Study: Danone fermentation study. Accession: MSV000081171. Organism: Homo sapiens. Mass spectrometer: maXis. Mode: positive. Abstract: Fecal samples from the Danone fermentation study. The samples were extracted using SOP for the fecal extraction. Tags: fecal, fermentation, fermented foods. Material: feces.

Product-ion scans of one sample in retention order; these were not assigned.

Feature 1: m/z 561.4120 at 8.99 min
282.2803[999]
310.3110[906]
561.4136[863]
309.3300[160]
281.2944[149]
299.3072[122]
559.3928[112]
327.3385[103]
283.2811[58]
311.3167[46]

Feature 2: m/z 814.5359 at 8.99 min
814.5364[999]
812.5548[330]
812.0619[308]
87.0437[177]
791.5369[108]
812.6506[61]
117.0899[60]
811.6215[58]
811.5287[53]
792.0475[51]
792.5535[46]
762.5137[46]
305.8776[45]
337.1058[43]
811.0900[40]
652.5911[39]
764.1782[39]
365.1341[39]
258.1653[38]
811.9468[38]
496.8349[37]
81.0294[36]
115.0739[36]
438.2989[36]
203.1252[36]
239.1632[36]
678.6269[35]
155.9673[33]

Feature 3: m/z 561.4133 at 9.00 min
282.2795[999]
310.3114[899]
561.4116[783]
299.3059[168]
559.3904[162]
281.2952[141]
327.3392[119]
309.3295[113]
311.3158[96]
283.2807[60]
559.5191[48]
275.1271[45]

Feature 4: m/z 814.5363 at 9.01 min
814.5375[999]
812.5626[399]
812.0589[310]
87.0444[158]
791.5392[105]
337.1030[65]
792.0287[59]
811.6356[56]
287.1863[49]
762.5078[49]
203.1284[47]
793.0471[41]
763.0200[35]
88.0480[34]
247.8276[33]
792.5416[33]
244.1694[32]
811.5576[31]
533.3381[29]
636.5430[28]
384.2956[26]
795.5688[26]
248.1686[26]
634.6054[26]
652.5891[26]
305.8817[25]
99.0815[24]
200.1193[24]

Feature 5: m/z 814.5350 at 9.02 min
814.5367[999]
812.0557[229]
812.5619[178]
87.0441[176]
791.5374[88]
792.0403[57]
811.6174[29]
793.0307[26]
203.1232[25]
649.4678[25]
792.5355[25]
229.1496[24]
276.2328[23]
294.2495[23]
811.6574[23]
591.3760[22]
81.0306[21]
99.0822[20]
287.1814[20]
371.2497[20]
707.4612[20]
762.5055[20]
811.5724[19]
157.1235[18]
200.1211[18]
533.3391[18]
255.1523[18]
531.2993[17]

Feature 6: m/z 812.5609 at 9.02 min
812.5618[999]
87.0438[685]
792.0389[281]
809.5856[263]
791.5285[222]
810.5751[209]
117.0938[195]
792.5474[132]
203.1274[120]
325.2173[110]
313.2010[102]
762.5084[101]
337.0999[100]
652.5819[94]
810.0903[93]
653.5920[89]
167.1430[81]
229.1387[81]
533.3403[81]
809.6674[77]
261.1671[76]
808.5136[76]
632.5602[74]
202.1040[70]
411.3573[69]
175.1322[68]
529.2718[67]
467.3060[64]

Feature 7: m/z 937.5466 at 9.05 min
937.5483[999]
935.5335[498]
807.4114[82]
881.2864[68]
935.6365[65]
695.2778[58]
882.4995[57]
808.4177[55]
933.6843[54]
935.6978[46]
752.3713[43]
603.2003[42]
677.2897[41]
117.0882[40]
809.4219[39]
751.3662[37]
933.6456[37]
934.7321[37]
934.6456[35]
764.5345[34]
880.4756[34]
265.1498[32]
873.5247[32]
347.1917[31]
411.3662[31]
649.2889[31]
881.4612[31]
251.1649[30]

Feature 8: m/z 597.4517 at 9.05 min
411.3653[999]
594.5130[421]
317.1740[420]
597.4594[382]
412.3795[351]
295.1880[242]
595.5128[234]
423.3696[219]
409.3607[113]
157.1005[98]
581.4506[98]
393.3746[90]
413.3677[90]
593.5192[88]
129.0731[84]
205.2066[80]
411.2660[80]
279.2337[78]
297.1986[78]
277.1779[76]
259.1657[74]
346.2861[74]
101.0690[72]
203.1156[70]
427.3506[70]
133.0836[68]
337.1030[68]
95.0505[66]

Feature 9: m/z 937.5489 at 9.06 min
937.5504[999]
935.5336[337]
933.6909[79]
751.3408[49]
880.6022[44]
935.6718[44]
807.4126[41]
935.7468[38]
934.6722[37]
881.4684[32]
808.4242[30]
677.2775[27]
268.2299[26]
875.1478[25]
695.3016[25]
461.2167[23]
478.0518[22]
621.2169[21]
933.5214[20]
149.1325[20]
157.1210[20]
462.0304[20]
604.4505[20]
892.9996[19]
233.1835[19]
252.1313[19]
337.1059[19]
882.5065[19]

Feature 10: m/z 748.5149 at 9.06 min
748.5139[999]
746.0394[212]
746.5399[194]
117.0910[164]
745.5213[140]
233.1728[110]
745.1780[99]
175.1336[81]
273.1981[79]
186.1256[78]
137.1085[74]
293.2061[70]
157.1170[69]
322.2234[59]
235.1640[54]
251.1657[54]
166.1240[53]
244.1579[53]
716.5377[50]
101.0948[49]
87.0435[45]
215.1741[45]
291.2188[43]
296.3026[43]
411.3652[43]
99.0792[42]
351.2175[42]
108.0864[38]

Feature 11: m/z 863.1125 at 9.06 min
117.0906[999]
175.1334[819]
233.1760[623]
244.1678[557]
215.1449[549]
302.2100[418]
859.5823[309]
861.5797[280]
291.2210[267]
133.0868[230]
157.1149[220]
186.1268[218]
273.1902[210]
115.0776[208]
337.1098[208]
101.0960[205]
859.6308[198]
166.0961[171]
533.2586[161]
295.1936[158]
137.1130[156]
737.5087[156]
81.0328[146]
217.2005[139]
389.2550[131]
292.2224[126]
549.4207[126]
859.0788[126]

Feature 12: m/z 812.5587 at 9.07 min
812.5596[999]
87.0446[501]
809.5896[351]
791.5255[310]
616.5692[204]
792.0278[185]
810.5718[185]
233.1737[170]
117.0939[119]
399.2290[119]
243.2094[118]
634.5835[118]
337.1076[116]
260.2345[109]
810.0762[109]
779.6221[106]
641.4796[103]
145.0849[101]
810.6308[101]
792.4951[94]
229.1445[91]
287.1879[91]
591.3721[90]
325.2169[87]
137.1056[85]
728.9906[85]
203.1239[84]
762.4965[81]

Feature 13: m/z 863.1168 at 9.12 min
175.1334[999]
117.0907[895]
244.1679[672]
273.1874[521]
302.2092[426]
215.1469[380]
233.1754[373]
186.1247[327]
679.4537[316]
115.0752[308]
360.2513[307]
621.4160[303]
795.5504[284]
737.5032[281]
447.2965[237]
99.0781[236]
389.2614[230]
505.3321[221]
291.2179[208]
81.0318[194]
101.0944[185]
331.2286[175]
159.1407[157]
563.3735[157]
371.2445[146]
622.4196[145]
506.3421[140]
853.5974[135]

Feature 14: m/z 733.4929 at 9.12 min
733.4913[999]
731.5165[506]
731.0153[244]
157.1218[137]
99.0813[133]
729.5204[87]
711.0038[84]
730.4775[84]
730.9452[83]
421.2339[82]
101.0724[79]
264.1821[72]
233.1776[65]
411.3628[65]
399.3197[59]
319.2208[57]
81.0302[55]
292.2095[51]
322.7302[51]
415.2255[51]
631.3961[51]
184.0768[49]
203.1295[49]
710.4754[49]
730.5348[49]
400.2718[48]
88.0477[46]
227.2008[46]

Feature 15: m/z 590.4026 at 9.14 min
590.3991[999]
587.5516[310]
588.5544[299]
186.1237[124]
283.2628[123]
310.3096[100]
587.4267[86]
588.3829[83]
389.2414[80]
588.4517[75]
588.8890[74]
588.4302[66]
117.0919[54]
146.1123[53]
81.0332[52]
561.3597[49]
587.4967[47]
125.0984[44]
514.8304[43]
331.2136[41]
269.2293[38]
277.1436[38]
244.1728[37]
215.1452[34]
306.2205[33]
267.1825[33]
267.3124[32]

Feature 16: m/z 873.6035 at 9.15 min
871.5741[999]
873.6003[779]
593.2756[658]
533.2548[397]
594.2798[223]
592.2678[189]
534.2579[153]
871.1268[108]
870.5660[89]
459.2177[76]
460.2248[73]
461.2340[50]

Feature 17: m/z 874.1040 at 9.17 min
871.5724[999]
874.1066[636]
593.2756[632]
872.5779[597]
533.2549[466]
592.2697[239]
594.2776[209]
534.2561[156]
460.2226[104]
870.5629[99]
871.1294[85]
459.2217[83]
461.2321[69]
595.2862[51]
872.1299[41]
505.2231[40]

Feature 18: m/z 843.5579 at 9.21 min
843.5590[999]
841.0785[256]
841.5756[233]
87.0437[114]
821.0493[93]
820.5490[73]
841.2358[51]
821.5630[48]
841.6902[45]
841.9219[33]
99.0802[27]
258.1631[26]
840.5956[25]
798.0679[20]
840.2750[20]
316.1964[19]
365.1343[17]
227.1996[17]
839.6271[17]
840.9035[15]
227.1431[15]
302.2103[14]
203.1269[14]
797.5636[14]
822.5610[13]
302.1813[13]
409.2848[13]
457.2753[13]

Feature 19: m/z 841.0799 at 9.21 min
841.0801[999]
87.0438[849]
820.5488[382]
821.0543[320]
821.5710[271]
227.1992[267]
838.6176[233]
839.1019[197]
316.2166[164]
145.0838[118]
157.1212[108]
365.1348[95]
837.5728[95]
261.1564[94]
313.2033[88]
499.3187[83]
501.3734[82]
820.4315[82]
200.1216[80]
204.1336[80]
487.3292[80]
319.1901[79]
369.2201[76]
838.7249[76]
175.1334[73]
689.4620[73]
792.0320[73]
139.1113[70]

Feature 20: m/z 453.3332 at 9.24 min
453.3318[999]
187.0372[505]
437.3245[85]
451.1967[67]
205.0498[55]
117.0726[49]
133.1084[45]
115.0639[43]
450.3313[42]
412.9415[40]
437.3876[40]
216.0615[37]
209.1539[36]
426.9770[36]
428.3564[36]
225.1145[34]
177.0056[33]
206.0497[33]
221.1355[33]
448.2505[33]
451.2517[33]
451.4492[33]
209.0880[31]
450.7348[31]
135.1199[30]
182.1638[30]
230.1112[30]
417.1386[28]

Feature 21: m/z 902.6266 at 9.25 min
902.6252[999]
900.6486[226]
900.1542[222]
899.6816[152]
899.6024[107]
117.0910[53]
898.6755[44]
87.0438[41]
233.1699[36]
900.2747[36]
505.3430[31]
732.6385[28]
341.2590[25]
733.6138[24]
898.9330[24]
115.0779[23]
563.3734[23]
447.3001[22]
815.0487[21]
898.6293[21]
899.1340[21]
418.2906[20]
618.4280[20]
293.7125[19]
741.2081[19]
814.5269[19]
901.0917[19]
843.5012[19]

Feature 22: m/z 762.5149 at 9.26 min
762.5175[999]
760.5352[308]
760.0278[280]
157.1205[209]
117.0895[203]
264.1817[175]
99.0812[173]
337.1049[159]
759.5299[156]
307.2637[107]
244.1693[104]
740.0168[102]
679.4645[101]
140.0788[86]
641.9395[86]
759.5789[86]
255.1549[79]
461.2902[77]
371.2558[76]
453.3429[76]
612.4327[76]
760.9012[74]
302.2026[73]
760.0874[71]
739.5197[70]
740.5414[70]

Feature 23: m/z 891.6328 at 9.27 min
117.0911[999]
889.6539[483]
175.1338[430]
186.1244[349]
233.1732[281]
244.1662[279]
302.2125[217]
115.0767[201]
539.2368[188]
87.0458[180]
215.1467[152]
273.1847[151]
887.6279[137]
888.6245[125]
159.1388[115]
841.2225[114]
331.2210[109]
679.4526[109]
291.2175[107]
563.3765[105]
487.3270[98]
264.1799[91]
447.2895[89]
331.7280[83]
365.1418[83]
735.4844[83]
206.1420[79]
841.9310[79]

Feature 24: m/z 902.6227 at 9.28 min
902.6262[999]
900.6506[201]
900.1470[175]
117.0903[58]
899.6322[53]
175.1327[51]
898.6635[40]
899.6940[40]
899.1394[34]
371.2377[34]
621.4145[33]
679.4554[28]
899.2565[24]
291.2154[23]
101.0979[22]
447.2864[22]
900.0574[22]
157.1044[21]
899.5698[19]
563.3629[19]
147.1189[18]
558.4302[18]
814.5366[17]
892.1138[16]
737.5265[16]
795.5460[15]
891.6312[15]
853.5829[14]

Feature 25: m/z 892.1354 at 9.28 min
117.0917[999]
889.6561[978]
175.1343[821]
244.1680[544]
233.1738[519]
99.0798[361]
215.1468[337]
302.2112[323]
291.2153[259]
331.2307[243]
447.2970[243]
186.1252[217]
795.5457[209]
81.0304[194]
737.4985[188]
853.5850[181]
87.0453[170]
157.1029[170]
243.1573[165]
371.2392[165]
563.3815[164]
679.4666[157]
273.1907[156]
115.0748[153]
621.4179[148]
272.1772[138]
505.3294[136]
270.7085[129]

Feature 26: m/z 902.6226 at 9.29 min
902.6254[999]
900.1475[236]
900.6460[204]
899.6160[52]
899.6713[45]
898.6718[44]
679.4558[30]
175.1334[29]
505.3350[28]
117.0903[27]
233.1725[21]
899.1396[20]
737.5038[19]
900.5396[17]
447.2944[16]
899.2718[15]
899.5500[15]
564.3706[14]
101.0962[13]
900.2786[13]
795.5342[13]
99.0826[13]
215.1467[13]
331.2249[13]
563.3873[12]
900.4110[12]
891.6293[12]
291.2229[11]

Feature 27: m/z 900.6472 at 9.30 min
900.6517[999]
897.6686[424]
899.1324[267]
447.2979[239]
737.4983[233]
505.3404[206]
898.6569[205]
621.4218[203]
679.4592[161]
175.1346[154]
117.0900[153]
842.5834[150]
795.5484[135]
898.1692[129]
896.6885[126]
99.0818[120]
157.1084[113]
854.5834[113]
81.0359[98]
815.5541[93]
892.1301[88]
841.9121[84]
563.3818[83]
389.2525[81]
898.9338[81]
896.7237[80]
233.1770[76]
677.4433[76]

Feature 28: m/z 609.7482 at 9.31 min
609.7493[999]
607.5247[81]
607.4868[64]
175.1344[53]
411.3586[52]
157.1026[50]
607.4381[50]
247.8344[49]
525.3499[45]
608.0881[43]
305.8677[43]
215.1463[39]
273.1866[39]
563.3826[39]
183.1030[36]
195.1014[33]
294.3221[33]
606.5559[32]
287.1982[32]
227.2007[30]
233.1760[29]
380.2504[26]
87.0307[26]

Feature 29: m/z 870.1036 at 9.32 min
593.2763[999]
533.2558[537]
594.2772[345]
592.2681[332]
870.1035[252]
534.2583[238]
87.0444[156]
459.2156[136]
710.6701[133]
460.2242[130]
519.2417[96]
867.6250[89]
692.6622[88]
849.5754[85]
505.2262[84]
461.2346[83]
531.2418[79]
520.2424[72]
280.2644[60]
595.2785[52]
565.2848[50]
868.1209[48]
445.2033[46]
117.0929[45]
850.5648[45]
711.6829[44]

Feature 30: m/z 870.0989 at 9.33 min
593.2757[999]
533.2537[668]
592.2695[364]
594.2795[356]
870.1053[294]
534.2530[211]
459.2195[198]
460.2243[160]
87.0451[153]
461.2343[125]
850.0679[124]
849.5800[121]
710.6724[108]
595.2765[91]
535.2546[81]
692.6597[72]
867.6058[63]
505.2221[59]
868.1354[57]
262.2559[56]
591.2612[54]
531.2330[51]
519.2350[50]
462.2346[49]
117.0920[42]
203.1280[42]

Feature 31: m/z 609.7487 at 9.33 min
609.7485[999]
411.3608[171]
117.0896[96]
305.8671[66]
607.4657[62]
81.0299[49]
447.2890[47]
186.1295[46]
215.1425[43]
244.1631[41]
438.2810[36]
87.0438[34]
229.1599[32]
525.3605[30]
186.1014[28]
563.3783[27]
590.5404[25]
97.0963[24]
175.1340[24]
286.8679[24]
411.2734[24]
247.7863[23]

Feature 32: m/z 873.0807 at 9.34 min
871.5746[999]
873.0786[943]
593.2754[699]
533.2540[363]
592.2672[305]
870.0984[277]
870.5891[271]
594.2787[223]
534.2578[184]
871.1023[183]
459.2159[115]
87.0433[110]
461.2302[85]
519.2417[83]
460.2251[77]
850.0740[72]
849.5732[72]
710.6663[62]
595.2797[51]
200.1229[46]
535.2546[44]

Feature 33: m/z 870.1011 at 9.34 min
593.2760[999]
533.2570[661]
870.0985[506]
592.2686[418]
534.2587[338]
594.2817[268]
87.0436[210]
460.2244[191]
849.5829[157]
461.2335[157]
459.2223[138]
850.0690[107]
595.2822[91]
868.1224[88]
520.2459[85]
505.2220[80]
867.6185[77]
850.5771[71]
203.1265[63]
531.2338[62]
710.6634[61]
108.0850[54]
549.2502[51]
341.1981[49]
175.1355[48]
431.1884[47]
462.2379[46]
564.2274[46]

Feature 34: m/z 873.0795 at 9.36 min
871.5731[999]
873.0819[700]
593.2740[510]
533.2543[420]
870.5923[222]
594.2774[200]
870.0977[196]
592.2696[174]
534.2596[153]
87.0438[105]
871.1027[104]
459.2198[101]
461.2325[101]
460.2262[82]
850.0803[76]
595.2850[64]
849.5822[64]
505.2241[60]
519.2386[51]

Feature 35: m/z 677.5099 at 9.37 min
677.5142[999]
365.1348[324]
590.4731[95]
675.5100[89]
337.1066[75]
435.2854[74]
366.1382[59]
307.2654[55]
675.4396[54]
675.9514[42]
674.4761[40]
308.2658[30]
175.1346[29]
273.1901[28]
391.2573[24]
676.0021[22]
255.1553[21]
436.2842[21]
631.4029[21]
117.0769[21]
87.0416[20]
675.4005[20]
364.2802[18]
293.0837[16]
615.4866[16]
99.0828[16]
397.2769[16]
646.7293[16]

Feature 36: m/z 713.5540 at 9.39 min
713.5568[999]
87.0430[150]
357.2813[105]
710.5972[80]
711.5732[79]
709.5923[58]
81.0311[50]
323.2533[42]
239.1136[35]
307.2599[33]
233.1762[32]
508.3409[30]
693.5882[29]
117.0901[27]
711.6635[26]
316.2091[25]
701.5760[25]
710.6740[25]
214.8957[24]
249.1816[24]
647.4610[24]
197.0981[24]
243.1782[24]
269.1117[24]
535.4351[24]
179.1453[23]
200.1274[23]
265.1873[23]

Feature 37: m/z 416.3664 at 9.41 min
416.3654[999]
151.0756[714]
150.0672[154]
191.1064[152]
152.0796[85]
177.0917[56]
205.1198[33]

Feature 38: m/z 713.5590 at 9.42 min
713.5575[999]
711.5839[62]
710.5498[52]
711.5253[47]
87.0429[42]
711.4958[37]
307.2633[37]
227.2002[35]
431.2435[29]
115.0743[28]
81.0320[27]
341.1936[27]
337.2439[24]
229.1454[23]
301.7189[23]
101.0962[22]
221.1356[22]
357.2883[22]
571.9618[22]
709.5953[21]
711.4144[21]
233.1765[21]
262.2570[19]
709.5471[19]
269.1523[19]
670.9791[19]
244.9922[18]
427.2523[18]

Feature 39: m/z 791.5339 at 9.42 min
791.5308[999]
789.5619[275]
789.0590[178]
157.1203[130]
787.5563[123]
206.1428[121]
789.6150[104]
788.5710[95]
747.4908[94]
227.2000[91]
264.1731[86]
99.0790[83]
768.5358[83]
115.0740[74]
101.0965[59]
117.0888[59]
789.4973[49]
788.5230[48]
215.1661[47]
123.0794[43]
487.3185[43]
133.0847[41]
446.1499[40]
264.1432[39]
211.1001[38]
261.7054[38]
451.3554[37]
311.2964[36]

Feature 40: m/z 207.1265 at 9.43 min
207.1240[999]
165.1129[568]
166.0972[163]
148.0882[130]
166.1143[96]
124.0886[87]

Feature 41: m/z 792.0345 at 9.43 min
792.0300[999]
789.5615[289]
789.0493[275]
157.1216[206]
99.0806[173]
788.5750[170]
790.0599[159]
311.2891[138]
747.4791[112]
365.1413[101]
769.5451[101]
227.2017[92]
788.0500[88]
117.0893[82]
215.1677[80]
748.9812[71]
769.0416[69]
235.1556[66]
177.1173[64]
206.1317[63]
768.5273[63]
565.8911[60]
487.2746[59]
497.3679[55]
768.5776[55]
594.4279[54]
81.0334[53]
453.3437[53]

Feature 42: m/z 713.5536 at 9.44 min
713.5528[999]
710.6038[69]
711.5714[69]
711.5349[62]
81.0325[53]
302.2088[51]
87.0417[32]
166.1242[30]
513.3704[29]
175.1361[28]
249.2091[24]
135.1178[22]
227.2001[22]
317.1749[22]
429.2565[21]
137.1083[21]
228.1988[20]
417.7844[20]
693.6533[20]
709.6101[20]
101.0953[19]
251.1834[19]
527.4138[18]
294.7966[17]
652.4791[17]
711.2162[17]
95.0439[17]
209.1123[17]

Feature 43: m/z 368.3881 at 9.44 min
368.3893[999]
366.1392[121]
366.1014[26]
102.0916[21]
240.2348[21]
242.2484[17]
88.0731[17]
159.1524[16]
336.7460[15]
193.0821[14]
91.0601[14]
97.0580[14]
324.7404[14]
147.1206[13]
184.1597[13]
366.3664[13]
197.1812[12]
346.2574[12]
212.7916[11]
283.2286[10]
298.3020[10]
198.0444[9]
270.2831[9]
354.3303[9]
211.0126[8]

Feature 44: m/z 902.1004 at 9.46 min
902.1005[999]
899.6238[314]
899.1255[270]
900.1382[251]
879.0971[143]
878.5909[94]
87.0442[86]
203.1281[53]
99.0816[48]
898.6646[45]
590.4493[43]
879.5901[34]
505.3430[31]
880.1138[31]
273.1951[31]
842.2623[30]
117.0897[29]
899.2774[28]
145.0873[27]
331.2238[27]
559.4339[27]
900.2728[27]
589.4387[26]
900.5161[26]
197.1161[25]
590.5165[24]
533.3212[23]
679.4556[23]

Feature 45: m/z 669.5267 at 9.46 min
669.5283[999]
667.4792[75]
667.5391[62]
101.0722[52]
666.9576[41]
666.5347[37]
667.1101[34]
385.1924[32]
667.3729[30]
665.9516[29]
389.2266[28]
87.0450[28]
666.2053[27]
235.1592[25]
375.2177[25]
159.1185[24]
666.4688[24]
402.2316[22]
665.8361[22]
261.1024[21]
251.1382[19]
325.2073[19]
429.2816[19]
603.9028[18]
635.4861[18]
206.1387[18]
265.9807[18]
287.1780[18]

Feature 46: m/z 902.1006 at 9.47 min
902.1010[999]
899.6217[263]
900.1290[222]
899.1270[204]
87.0439[148]
879.0950[81]
878.5916[80]
203.1268[41]
117.0907[37]
899.2780[33]
115.0746[27]
849.5859[27]
899.9631[26]
879.6014[25]
589.4461[24]
898.6626[22]
898.9252[22]
341.1909[22]
200.1282[19]
175.1333[19]
858.0826[18]
233.1775[18]
316.2065[17]
900.0381[17]
841.9146[16]
261.1698[16]
897.6603[14]
229.1455[13]

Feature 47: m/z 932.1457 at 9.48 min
932.1501[999]
929.6684[192]
929.1686[146]
930.6298[142]
930.1716[83]
117.0924[60]
928.6577[53]
175.1322[44]
911.6155[32]
233.1773[31]
87.0467[28]
880.9369[26]
589.4391[25]
563.3812[25]
81.0310[22]
331.2009[22]
273.6937[22]
590.4550[21]
929.7787[20]
921.1707[20]
505.3326[19]
927.6428[18]
880.5972[18]
881.3027[18]
503.3115[17]
101.0687[17]
255.1641[17]
919.6452[17]

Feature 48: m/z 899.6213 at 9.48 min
899.6251[999]
87.0444[522]
879.0906[402]
878.5937[380]
896.6599[259]
897.6437[253]
879.6014[240]
841.9219[190]
897.1357[188]
841.5756[184]
895.6983[166]
203.1254[159]
175.1378[147]
842.2552[147]
816.0634[120]
157.1236[93]
895.6282[92]
840.9054[90]
457.2854[80]
814.5439[73]
101.0974[70]
117.0889[68]
99.0799[66]
445.2784[66]
533.3273[66]
589.4581[66]
842.5813[66]
820.5562[64]

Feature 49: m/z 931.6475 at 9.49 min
931.6454[999]
929.6732[226]
929.1694[171]
117.0910[50]
389.2530[27]
175.1321[23]
505.3284[23]
928.1420[23]
928.6399[22]
621.4249[22]
927.6486[21]
445.2791[20]
679.4604[20]
928.7244[19]
81.0307[17]
880.6544[17]
737.4974[16]
911.6329[16]
762.5941[15]
845.0998[15]
506.3496[15]
880.9451[15]
209.1529[14]
244.1663[14]
930.0859[14]
448.2934[13]
487.3152[13]
795.5389[13]

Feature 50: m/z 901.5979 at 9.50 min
901.6007[999]
899.6221[313]
899.1224[270]
87.0445[81]
878.5908[71]
879.0981[59]
899.9561[32]
879.6027[30]
897.6306[27]
880.0959[25]
203.1262[23]
841.9152[21]
115.0751[19]
243.1589[17]
899.2788[17]
898.6400[16]
175.1326[14]
233.1781[14]
842.5859[14]
850.0867[13]
200.1160[13]

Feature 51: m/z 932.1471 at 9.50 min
932.1470[999]
930.6384[179]
929.6741[152]
929.1606[97]
930.1719[61]
928.6551[29]
505.3327[29]
117.0898[28]
795.5369[27]
186.1236[25]
679.4660[22]
87.0441[21]
929.5768[19]
880.6114[18]
930.0504[17]
563.3658[15]
737.5022[15]
911.6280[15]
930.3633[15]
314.2223[14]
921.1821[14]
619.3886[14]
680.4475[14]
389.2486[13]
621.4068[13]
880.2484[13]
928.9820[13]
503.3199[13]
